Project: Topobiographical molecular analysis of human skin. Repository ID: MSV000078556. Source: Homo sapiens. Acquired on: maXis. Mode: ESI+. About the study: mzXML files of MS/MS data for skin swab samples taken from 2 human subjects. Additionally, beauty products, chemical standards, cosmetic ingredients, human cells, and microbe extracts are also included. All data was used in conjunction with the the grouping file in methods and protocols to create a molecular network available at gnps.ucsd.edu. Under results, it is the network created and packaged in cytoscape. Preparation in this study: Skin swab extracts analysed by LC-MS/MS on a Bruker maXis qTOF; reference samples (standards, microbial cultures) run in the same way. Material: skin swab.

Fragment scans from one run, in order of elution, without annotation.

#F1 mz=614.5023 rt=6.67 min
599.4705 333
598.4600 571
597.4539 999
465.3773 309
435.3244 297
425.3164 321
221.1362 440
199.1209 309
184.2137 488
177.1084 511

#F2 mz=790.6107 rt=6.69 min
774.5823 999
773.5637 901
719.5212 511
486.2535 511
433.2654 560
357.1932 585
315.2738 536
227.1380 511
175.0956 658
105.0333 536

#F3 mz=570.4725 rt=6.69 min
554.4354 521
553.4307 999
371.2286 512
313.1637 188
265.1656 188
221.1416 213
187.1532 205
177.1089 307
134.0856 188
131.0685 196

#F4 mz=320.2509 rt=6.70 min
303.2177 72
247.1411 59
236.9713 62
202.1527 123
201.1471 530
167.9202 59
146.0880 190
145.0857 999
136.0704 70
129.0890 59

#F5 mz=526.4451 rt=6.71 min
512.4097 111
510.4084 307
509.4042 999
327.1988 288
249.1862 146
227.2467 104
221.1368 127
183.2060 150
177.1107 265
133.0864 188

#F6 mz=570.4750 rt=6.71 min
554.4301 240
553.4295 999
529.3611 92
465.3780 95
372.2353 130
371.2275 286
315.2869 111
221.1354 213
177.1112 103
133.0898 118

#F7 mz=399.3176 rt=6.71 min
397.3204 482
356.2657 689
326.1623 724
308.2086 792
234.8642 654
229.0506 689
191.0848 654
172.9737 999
136.1168 654
135.9800 654

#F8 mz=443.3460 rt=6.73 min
440.3081 766
420.2216 766
374.1557 699
349.1675 999
326.0939 832
175.0850 766
142.1148 933
141.1121 699
135.0900 799
123.0510 799

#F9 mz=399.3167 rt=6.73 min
376.2661 777
357.8358 703
356.2130 740
341.2296 703
225.1497 703
196.1137 999

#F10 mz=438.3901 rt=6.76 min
423.3513 97
422.3564 228
421.3510 999
241.1516 77
240.1529 87
239.1479 941
195.1220 77
177.1101 121
133.0856 280
113.1321 72

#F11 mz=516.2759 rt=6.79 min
499.2232 97
485.4336 89
429.9401 101
378.1948 185
377.1932 177
204.8737 101
178.0951 295
177.0904 999
106.0368 84
105.0336 261

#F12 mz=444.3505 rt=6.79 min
412.2229 957
359.8883 999
316.8226 957
251.1325 832
233.1487 832
143.0691 832
